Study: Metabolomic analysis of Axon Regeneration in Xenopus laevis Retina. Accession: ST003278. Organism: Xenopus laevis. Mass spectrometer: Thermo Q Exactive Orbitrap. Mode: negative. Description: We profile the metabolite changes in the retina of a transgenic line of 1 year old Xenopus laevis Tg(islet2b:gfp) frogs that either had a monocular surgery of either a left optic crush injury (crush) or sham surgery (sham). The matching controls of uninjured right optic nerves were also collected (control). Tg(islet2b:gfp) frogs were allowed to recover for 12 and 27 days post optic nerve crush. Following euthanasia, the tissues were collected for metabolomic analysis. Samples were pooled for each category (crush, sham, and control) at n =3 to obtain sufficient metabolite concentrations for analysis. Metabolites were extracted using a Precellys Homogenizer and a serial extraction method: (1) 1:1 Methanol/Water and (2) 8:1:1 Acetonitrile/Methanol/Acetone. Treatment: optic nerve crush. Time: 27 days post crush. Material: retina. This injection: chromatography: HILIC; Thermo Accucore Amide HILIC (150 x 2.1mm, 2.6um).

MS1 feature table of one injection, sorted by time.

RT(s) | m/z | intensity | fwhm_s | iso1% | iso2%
216 | 248.9733 | 7.4e3 | 12 | - | -
216 | 126.9040 | 7.2e3 | 10 | - | -
217 | 117.0195 | 8.2e3 | 8 | - | -
218 | 144.9908 | 5.3e4 | 12 | - | -
218 | 68.9944 | 4.9e4 | 14 | - | -
218 | 107.9927 | 3.5e4 | 10 | - | -
218 | 194.9881 | 3.4e4 | 8 | - | -
218 | 287.0780 | 8.3e3 | 10 | - | -
220 | 160.8427 | 5.8e4 | 9 | 17 | -
220 | 105.0181 | 3.9e4 | 8 | - | -
220 | 135.9700 | 3.6e4 | 7 | - | -
220 | 250.1117 | 3.5e4 | 20 | - | -
220 | 383.1574 | 3.4e4 | 9 | 25 | -
220 | 222.0801 | 3.3e4 | 10 | - | -
220 | 270.0654 | 2.8e4 | 9 | - | -
220 | 241.7578 | 2.6e4 | 9 | - | -
220 | 105.9593 | 2.6e4 | 10 | - | -
220 | 102.9557 | 2.3e4 | 6 | - | -
220 | 140.9119 | 1.8e4 | 6 | - | -
220 | 108.9008 | 1.2e4 | 7 | - | -
220 | 135.0190 | 1.2e4 | 6 | - | -
220 | 94.9239 | 1.1e4 | 5 | - | -
220 | 172.1476 | 1.1e4 | 8 | - | -
220 | 88.0028 | 9.5e3 | 7 | - | -
220 | 110.8979 | 9.2e3 | 8 | - | -
220 | 166.9150 | 8.8e3 | 6 | - | -
220 | 131.0353 | 8.6e3 | 9 | - | -
220 | 302.0286 | 8.6e3 | 9 | - | -
220 | 167.9311 | 8.5e3 | 9 | - | -
220 | 142.9089 | 7.9e3 | 9 | - | -
220 | 258.0537 | 7.1e3 | 9 | - | -
222 | 170.8701 | 1.0e5 | 3 | - | -
222 | 158.8459 | 1.0e5 | 8 | - | -
222 | 128.9586 | 6.2e4 | 8 | - | -
222 | 172.8671 | 5.8e4 | 3 | - | -
222 | 166.8325 | 4.6e4 | 8 | - | -
222 | 219.8551 | 4.4e4 | 4 | - | -
222 | 191.8546 | 4.3e4 | 4 | - | -
222 | 221.8522 | 4.1e4 | 5 | - | -
222 | 209.8334 | 3.8e4 | 9 | - | -
222 | 441.6816 | 3.6e4 | 4 | - | -
222 | 439.6845 | 3.4e4 | 4 | - | -
222 | 197.8027 | 3.4e4 | 9 | - | -
222 | 163.8387 | 3.3e4 | 8 | - | -
222 | 136.9088 | 2.8e4 | 3 | - | -
222 | 316.9481 | 2.5e4 | 5 | - | -
222 | 214.8796 | 2.5e4 | 5 | - | -
222 | 443.6788 | 2.3e4 | 5 | - | -
222 | 185.8651 | 2.3e4 | 3 | - | -
222 | 159.8779 | 2.1e4 | 7 | - | -
222 | 169.8733 | 2.0e4 | 5 | - | -
222 | 126.8800 | 1.9e4 | 5 | - | -
222 | 437.6876 | 1.8e4 | 3 | - | -
222 | 157.8623 | 1.8e4 | 4 | - | -
222 | 177.8441 | 1.7e4 | 5 | - | -
222 | 258.9160 | 1.5e4 | 8 | - | -
222 | 202.8021 | 1.5e4 | 9 | - | -
222 | 171.8703 | 1.4e4 | 4 | - | -
222 | 223.8492 | 1.4e4 | 7 | - | -
222 | 197.8136 | 1.3e4 | 7 | - | -
222 | 161.8750 | 1.3e4 | 7 | - | -
222 | 128.8771 | 1.3e4 | 6 | - | -
222 | 118.9297 | 1.3e4 | 8 | - | -
222 | 224.8266 | 1.3e4 | 7 | - | -
222 | 119.9459 | 1.2e4 | 12 | - | -
222 | 141.8671 | 1.2e4 | 7 | - | -
222 | 471.7102 | 1.1e4 | 4 | - | -
222 | 195.8166 | 1.1e4 | 6 | - | -
222 | 163.8462 | 1.1e4 | 5 | - | -
222 | 159.8592 | 1.0e4 | 4 | - | -
222 | 174.8642 | 1.0e4 | 8 | - | -
222 | 238.8582 | 8.8e3 | 4 | - | -
222 | 165.8357 | 8.6e3 | 10 | - | -
222 | 150.9407 | 8.0e3 | 9 | - | -
222 | 210.8234 | 7.8e3 | 5 | - | -
222 | 146.9651 | 7.7e3 | 10 | - | -
222 | 127.0003 | 7.0e3 | 15 | - | -
223 | 125.8992 | 9.9e4 | 6 | - | -
223 | 180.8990 | 9.6e4 | 3 | - | -
223 | 180.9724 | 7.9e4 | 3 | - | -
223 | 305.9634 | 7.3e4 | 6 | - | -
223 | 125.8980 | 6.7e4 | 6 | - | -
223 | 189.9310 | 5.7e4 | 6 | - | -
223 | 248.9605 | 5.5e4 | 3 | - | -
223 | 186.0013 | 4.9e4 | 4 | - | -
223 | 146.9377 | 4.9e4 | 13 | - | -
223 | 107.9927 | 3.4e4 | 7 | - | -
223 | 127.8962 | 3.2e4 | 4 | - | -
223 | 336.0780 | 3.2e4 | 12 | - | -
223 | 204.9436 | 3.1e4 | 4 | - | -
223 | 137.0081 | 2.8e4 | 4 | - | -
223 | 179.9022 | 2.7e4 | 5 | - | -
223 | 118.0135 | 2.4e4 | 6 | - | -
223 | 218.8168 | 2.0e4 | 4 | - | -
223 | 129.9748 | 1.9e4 | 7 | - | -
223 | 220.8140 | 1.6e4 | 6 | - | -
223 | 188.9326 | 1.4e4 | 4 | - | -
223 | 196.9465 | 1.4e4 | 9 | - | -
223 | 144.8939 | 1.4e4 | 7 | - | -
223 | 222.8295 | 1.3e4 | 3 | - | -
223 | 146.9074 | 1.2e4 | 5 | - | -
223 | 384.9358 | 1.1e4 | 9 | - | -
223 | 257.0466 | 1.1e4 | 10 | - | -
223 | 264.9346 | 1.0e4 | 9 | - | -
223 | 326.8302 | 1.0e4 | 9 | - | -
223 | 387.0783 | 9.4e3 | 12 | - | -
223 | 269.7462 | 8.6e3 | 5 | - | -
223 | 452.9233 | 8.2e3 | 8 | - | -
223 | 408.1794 | 7.7e3 | 10 | - | -
224 | 246.8049 | 2.2e4 | 5 | - | -
224 | 244.8067 | 2.2e4 | 5 | - | -
224 | 158.8699 | 1.4e4 | 6 | - | -
224 | 310.7334 | 1.3e4 | 9 | - | -
224 | 212.8342 | 1.3e4 | 5 | - | -
224 | 229.7907 | 1.2e4 | 10 | - | -
224 | 139.8960 | 7.9e3 | 12 | - | -
224 | 222.8036 | 7.7e3 | 12 | - | -
224 | 267.7482 | 7.3e3 | 9 | - | -
225 | 138.8591 | 7.3e4 | 4 | - | -
225 | 312.7314 | 2.3e4 | 9 | 12 | 71
226 | 336.8590 | 2.0e4 | 4 | - | -
226 | 197.8893 | 1.1e4 | 9 | - | -
226 | 215.8682 | 8.9e3 | 14 | - | -
226 | 335.8622 | 8.6e3 | 6 | - | -
226 | 217.8652 | 7.5e3 | 4 | - | -
230 | 227.7935 | 7.1e4 | 10 | 8 | -
230 | 127.8963 | 2.7e4 | 9 | - | -
230 | 249.9418 | 2.2e4 | 7 | - | -
231 | 305.9635 | 1.0e5 | 6 | 11 | 91
231 | 180.8990 | 9.8e4 | 3 | - | -
231 | 173.0844 | 8.4e4 | 4 | - | -
231 | 165.0004 | 6.8e4 | 6 | - | -
231 | 128.9586 | 6.6e4 | 5 | - | -
231 | 105.0181 | 6.2e4 | 4 | - | -
231 | 189.9310 | 6.1e4 | 6 | - | -
231 | 180.9724 | 5.6e4 | 4 | - | -
231 | 148.0065 | 5.6e4 | 6 | - | -
231 | 186.0014 | 5.5e4 | 4 | - | -
231 | 155.9697 | 5.5e4 | 4 | - | -
231 | 178.8149 | 4.9e4 | 5 | - | -
231 | 209.8334 | 4.5e4 | 6 | - | -
231 | 176.8167 | 4.3e4 | 6 | - | -
231 | 235.9259 | 4.2e4 | 15 | - | -
231 | 135.9700 | 4.1e4 | 5 | - | -
231 | 191.8546 | 3.9e4 | 4 | - | -
231 | 206.0124 | 3.6e4 | 17 | - | -
231 | 309.9586 | 3.6e4 | 5 | - | -
231 | 248.9606 | 3.5e4 | 4 | - | -
231 | 142.8957 | 3.2e4 | 15 | - | -
231 | 139.0010 | 3.2e4 | 6 | - | -
231 | 328.1282 | 3.2e4 | 7 | - | -
231 | 182.8961 | 3.0e4 | 6 | - | -
231 | 300.0971 | 2.9e4 | 7 | 11 | -
231 | 214.8797 | 2.9e4 | 4 | - | -
231 | 345.1836 | 2.8e4 | 6 | - | -
231 | 118.0135 | 2.8e4 | 4 | - | -
231 | 270.0654 | 2.8e4 | 6 | - | -
231 | 185.8651 | 2.6e4 | 5 | - | -
231 | 284.0810 | 2.6e4 | 7 | - | -
231 | 156.0559 | 2.5e4 | 4 | - | -
231 | 105.9593 | 2.3e4 | 12 | - | -
231 | 218.8169 | 2.1e4 | 4 | - | -
231 | 316.9481 | 1.9e4 | 4 | - | -
231 | 195.8053 | 1.9e4 | 14 | - | -
231 | 162.9020 | 1.8e4 | 6 | - | -
231 | 157.9668 | 1.8e4 | 4 | - | -
231 | 220.8140 | 1.6e4 | 5 | - | -
231 | 182.9879 | 1.6e4 | 9 | - | -
231 | 321.1029 | 1.5e4 | 7 | - | -
231 | 107.9846 | 1.5e4 | 4 | - | -
231 | 238.8582 | 1.5e4 | 6 | - | -
231 | 112.9823 | 1.5e4 | 9 | - | -
231 | 226.8013 | 1.5e4 | 6 | - | -
231 | 165.8358 | 1.4e4 | 7 | - | -
231 | 179.8412 | 1.3e4 | 5 | - | -
231 | 159.8779 | 1.3e4 | 4 | - | -
231 | 224.8266 | 1.3e4 | 4 | - | -
231 | 392.1926 | 1.2e4 | 7 | - | -
231 | 208.8264 | 1.2e4 | 4 | - | -
231 | 130.9556 | 1.2e4 | 7 | - | -
231 | 222.8296 | 1.1e4 | 4 | - | -
231 | 121.0032 | 1.1e4 | 28 | - | -
231 | 231.9315 | 1.1e4 | 6 | - | -
231 | 141.8671 | 1.1e4 | 5 | - | -
231 | 225.8971 | 1.1e4 | 8 | - | -
231 | 203.8440 | 1.1e4 | 4 | - | -
231 | 172.0934 | 1.1e4 | 26 | - | -
231 | 236.0806 | 1.1e4 | 5 | - | -
231 | 195.8038 | 1.0e4 | 14 | - | -
231 | 211.8055 | 1.0e4 | 6 | - | -
231 | 181.8993 | 9.7e3 | 6 | - | -
231 | 98.9056 | 9.5e3 | 5 | - | -
231 | 248.8871 | 9.3e3 | 5 | - | -
231 | 138.0046 | 9.2e3 | 5 | - | -
231 | 210.8235 | 9.2e3 | 9 | - | -
231 | 194.9147 | 9.2e3 | 4 | - | -
231 | 436.0716 | 9.2e3 | 15 | - | -
231 | 131.9892 | 8.8e3 | 17 | - | -
231 | 252.1087 | 8.6e3 | 26 | - | -
231 | 161.8749 | 8.4e3 | 8 | - | -
231 | 135.0749 | 8.1e3 | 6 | - | -
231 | 215.7995 | 7.2e3 | 5 | - | -
231 | 143.8642 | 7.1e3 | 5 | - | -
231 | 170.9435 | 7.0e3 | 6 | - | -
232 | 82.9706 | 1.1e5 | 6 | - | -
232 | 113.9878 | 6.4e4 | 27 | - | -
232 | 194.9881 | 4.5e4 | 28 | - | -
232 | 105.9591 | 1.7e4 | 9 | - | -
232 | 789.3594 | 8.4e3 | 3 | - | -
232 | 172.0648 | 7.6e3 | 5 | - | -
233 | 180.8990 | 5.1e4 | 20 | - | -
233 | 128.9319 | 1.6e4 | 7 | - | -
234 | 162.9815 | 1.2e5 | 20 | 4 | -
234 | 386.0749 | 8.9e4 | 17 | 18 | -
234 | 144.9908 | 6.4e4 | 27 | - | -
234 | 439.6845 | 5.5e4 | 5 | - | -
234 | 68.9944 | 5.2e4 | 10 | - | -
234 | 336.0781 | 4.9e4 | 16 | - | -
234 | 178.9766 | 3.6e4 | 17 | - | -
234 | 156.0559 | 3.4e4 | 3 | - | -
234 | 418.0812 | 3.2e4 | 17 | 15 | -
234 | 314.1125 | 2.7e4 | 7 | - | -
234 | 437.6876 | 1.9e4 | 5 | - | -
234 | 352.0729 | 1.5e4 | 16 | - | -
234 | 467.7158 | 1.5e4 | 5 | - | -
234 | 445.6756 | 1.4e4 | 5 | - | -
234 | 160.8380 | 1.2e4 | 7 | - | -
234 | 594.3224 | 1.2e4 | 17 | - | -
234 | 311.1688 | 1.2e4 | 23 | - | -
234 | 172.1103 | 9.2e3 | 7 | - | -
235 | 344.9792 | 3.8e4 | 27 | - | -
236 | 80.9730 | 1.4e4 | 6 | - | -
237 | 107.9927 | 5.1e4 | 10 | - | -
238 | 128.9585 | 7.0e4 | 4 | - | -
238 | 219.8550 | 4.2e4 | 6 | - | -
238 | 94.9239 | 1.4e4 | 9 | - | -
238 | 162.8346 | 1.3e4 | 7 | - | -
238 | 368.0841 | 1.3e4 | 20 | - | -
240 | 157.8703 | 1.0e5 | 7 | - | -
240 | 161.8415 | 9.8e4 | 4 | - | -
240 | 190.9279 | 9.5e4 | 5 | - | -
240 | 307.9608 | 8.8e4 | 4 | 10 | 31
240 | 159.8686 | 8.0e4 | 6 | - | -
240 | 259.8164 | 7.4e4 | 4 | - | -
240 | 391.1893 | 6.9e4 | 4 | 28 | -
240 | 232.1090 | 6.4e4 | 4 | 13 | -
240 | 189.9310 | 6.4e4 | 4 | - | -
240 | 148.0065 | 6.1e4 | 4 | - | -
240 | 180.9724 | 6.0e4 | 4 | - | -
240 | 260.1406 | 5.7e4 | 4 | - | -
240 | 441.6815 | 5.5e4 | 6 | - | -
240 | 246.1248 | 5.1e4 | 4 | 19 | -
240 | 222.0801 | 4.5e4 | 6 | 12 | 28
240 | 345.1836 | 4.4e4 | 5 | - | -
240 | 224.8032 | 4.4e4 | 8 | - | -
240 | 135.9700 | 4.3e4 | 10 | - | -
240 | 250.1117 | 4.2e4 | 9 | 15 | -
240 | 107.9927 | 4.2e4 | 6 | - | -
240 | 159.8443 | 3.9e4 | 5 | - | -
240 | 443.6785 | 3.9e4 | 6 | - | -
240 | 298.0965 | 3.7e4 | 8 | 17 | 26
240 | 248.9604 | 3.4e4 | 4 | - | -
240 | 236.0958 | 3.2e4 | 18 | - | -
240 | 169.8732 | 3.2e4 | 4 | - | -
240 | 293.0895 | 3.1e4 | 4 | - | -
240 | 92.9268 | 3.1e4 | 7 | - | -
240 | 126.9348 | 3.0e4 | 18 | - | -
240 | 178.8797 | 3.0e4 | 15 | - | -
240 | 228.9938 | 2.9e4 | 28 | - | -
240 | 153.9913 | 2.8e4 | 16 | - | -
240 | 118.0036 | 2.7e4 | 20 | - | -
240 | 110.9989 | 2.7e4 | 17 | - | -
240 | 231.0709 | 2.7e4 | 5 | - | -
240 | 219.0904 | 2.7e4 | 4 | - | -
240 | 118.9297 | 2.6e4 | 5 | - | -
240 | 314.1125 | 2.5e4 | 6 | - | -
240 | 241.7577 | 2.2e4 | 16 | - | -
240 | 182.0219 | 2.1e4 | 4 | - | -
240 | 128.9319 | 2.1e4 | 21 | - | -
240 | 300.0314 | 2.1e4 | 6 | - | -
240 | 108.9008 | 2.0e4 | 5 | - | -
240 | 104.9527 | 2.0e4 | 5 | - | -
240 | 209.0613 | 1.9e4 | 6 | - | -
240 | 88.0028 | 1.9e4 | 6 | - | -
240 | 318.0872 | 1.9e4 | 5 | - | -
240 | 256.8218 | 1.8e4 | 5 | - | -
240 | 164.0040 | 1.8e4 | 5 | - | -
240 | 325.1844 | 1.8e4 | 23 | - | -
240 | 277.1307 | 1.8e4 | 4 | - | -
240 | 239.7602 | 1.6e4 | 16 | - | -
240 | 129.9748 | 1.6e4 | 6 | - | -
240 | 257.0466 | 1.5e4 | 6 | - | -
240 | 243.7552 | 1.5e4 | 16 | - | -
240 | 471.7100 | 1.5e4 | 5 | - | -
240 | 249.0992 | 1.5e4 | 8 | - | -
240 | 469.7125 | 1.5e4 | 6 | - | -
240 | 208.9341 | 1.5e4 | 6 | - | -
240 | 423.2075 | 1.4e4 | 7 | - | -
240 | 263.1151 | 1.4e4 | 6 | - | -
240 | 140.9118 | 1.3e4 | 7 | - | -
240 | 119.9459 | 1.3e4 | 5 | - | -
240 | 258.8190 | 1.3e4 | 7 | - | -
240 | 180.8779 | 1.3e4 | 7 | - | -
240 | 253.8269 | 1.2e4 | 8 | - | -
240 | 148.9489 | 1.2e4 | 5 | - | -
240 | 142.9089 | 1.2e4 | 8 | - | -
240 | 89.0231 | 1.2e4 | 7 | - | -
240 | 170.9435 | 1.1e4 | 8 | - | -
240 | 119.9927 | 1.1e4 | 8 | - | -
240 | 261.8134 | 1.1e4 | 5 | - | -
240 | 302.0284 | 1.1e4 | 7 | - | -
240 | 306.9668 | 1.1e4 | 4 | - | -
240 | 188.8970 | 1.0e4 | 8 | - | -
240 | 252.0141 | 1.0e4 | 5 | - | -
240 | 518.0746 | 1.0e4 | 17 | - | -
240 | 210.8235 | 1.0e4 | 7 | - | -
240 | 238.0929 | 1.0e4 | 8 | - | -
240 | 335.9985 | 9.7e3 | 7 | - | -
240 | 126.9039 | 9.5e3 | 6 | - | -
240 | 144.9764 | 9.3e3 | 8 | - | -
240 | 408.1793 | 9.2e3 | 15 | - | -
240 | 272.0623 | 9.2e3 | 7 | - | -
240 | 120.9267 | 8.6e3 | 12 | - | -
240 | 192.0508 | 8.5e3 | 15 | - | -
240 | 254.0121 | 8.5e3 | 8 | - | -
240 | 196.9464 | 8.1e3 | 5 | - | -
240 | 115.0025 | 8.1e3 | 10 | - | -
240 | 409.1919 | 8.1e3 | 6 | - | -
240 | 150.9407 | 8.0e3 | 10 | - | -
240 | 297.8693 | 7.5e3 | 7 | - | -
240 | 248.9733 | 7.4e3 | 5 | - | -
240 | 94.9893 | 7.3e3 | 7 | - | -
240 | 413.6502 | 7.2e3 | 7 | - | -
240 | 103.0137 | 7.2e3 | 7 | - | -
240 | 163.8462 | 7.1e3 | 6 | - | -
240 | 486.0685 | 7.1e3 | 17 | - | -
240 | 337.0814 | 7.1e3 | 6 | - | -
240 | 261.0994 | 7.0e3 | 8 | - | -
241 | 117.0182 | 1.1e4 | 22 | - | -
241 | 141.8670 | 9.2e3 | 5 | - | -
241 | 87.7072 | 7.4e3 | 4 | - | -
243 | 294.9823 | 2.9e4 | 26 | - | -
243 | 159.8676 | 1.6e4 | 7 | - | -
244 | 189.9309 | 3.9e4 | 3 | - | -
244 | 245.9887 | 7.9e3 | 21 | - | -
248 | 138.8591 | 6.5e4 | 9 | - | -
250 | 162.9815 | 7.5e4 | 4 | - | -
250 | 309.1015 | 9.9e3 | 23 | - | -
251 | 173.0843 | 7.3e4 | 7 | - | -
251 | 161.8415 | 6.5e4 | 12 | - | -
251 | 159.8443 | 4.5e4 | 5 | - | -
251 | 158.9777 | 4.4e4 | 12 | 11 | -
251 | 68.9944 | 4.3e4 | 5 | - | -
251 | 174.9553 | 4.3e4 | 14 | - | -
251 | 128.9585 | 3.9e4 | 3 | - | -
251 | 259.8163 | 3.5e4 | 4 | - | -
251 | 179.9021 | 3.4e4 | 17 | - | -
251 | 135.9699 | 2.7e4 | 6 | - | -
251 | 178.9766 | 2.5e4 | 13 | - | -
251 | 171.8702 | 2.0e4 | 9 | - | -
251 | 300.0969 | 1.3e4 | 10 | - | -
251 | 92.9268 | 9.0e3 | 4 | - | -
251 | 148.9488 | 8.5e3 | 4 | - | -
253 | 197.8131 | 1.8e4 | 12 | - | -
256 | 125.8991 | 1.0e5 | 4 | - | -
256 | 172.8672 | 9.1e4 | 8 | - | -
256 | 209.8334 | 9.0e4 | 4 | - | -
256 | 305.9634 | 9.0e4 | 4 | - | -
256 | 196.8108 | 8.3e4 | 13 | - | -
256 | 307.9609 | 8.2e4 | 4 | 10 | 33
256 | 125.8980 | 7.8e4 | 4 | - | -
256 | 166.8324 | 7.7e4 | 4 | - | -
256 | 219.8550 | 7.0e4 | 4 | - | -
256 | 146.9377 | 6.5e4 | 7 | - | -
256 | 235.9259 | 6.4e4 | 7 | - | -
256 | 179.9021 | 5.7e4 | 4 | - | -
256 | 128.9586 | 5.4e4 | 9 | - | -
256 | 155.9697 | 5.4e4 | 3 | - | -
256 | 178.8148 | 5.2e4 | 4 | - | -
256 | 135.9700 | 4.2e4 | 7 | - | -
256 | 182.8960 | 4.2e4 | 6 | - | -
256 | 159.8685 | 4.1e4 | 12 | - | -
256 | 165.0004 | 4.0e4 | 4 | - | -
256 | 176.8166 | 3.7e4 | 8 | - | -
256 | 186.0014 | 3.5e4 | 3 | - | -
256 | 93.0067 | 3.4e4 | 7 | - | -
256 | 127.8963 | 3.3e4 | 8 | - | -
256 | 185.8651 | 3.3e4 | 4 | - | -
256 | 249.9418 | 3.1e4 | 7 | - | -
256 | 126.8800 | 2.9e4 | 4 | - | -
256 | 145.9408 | 2.5e4 | 4 | - | -
256 | 258.9160 | 2.3e4 | 9 | - | -
256 | 157.8622 | 2.2e4 | 4 | - | -
256 | 188.9326 | 2.1e4 | 8 | - | -
256 | 177.8441 | 2.1e4 | 5 | - | -
256 | 181.8992 | 2.1e4 | 4 | - | -
256 | 159.8779 | 2.0e4 | 4 | - | -
256 | 134.8684 | 2.0e4 | 7 | - | -
256 | 134.8606 | 1.9e4 | 5 | - | -
256 | 128.8771 | 1.9e4 | 3 | - | -
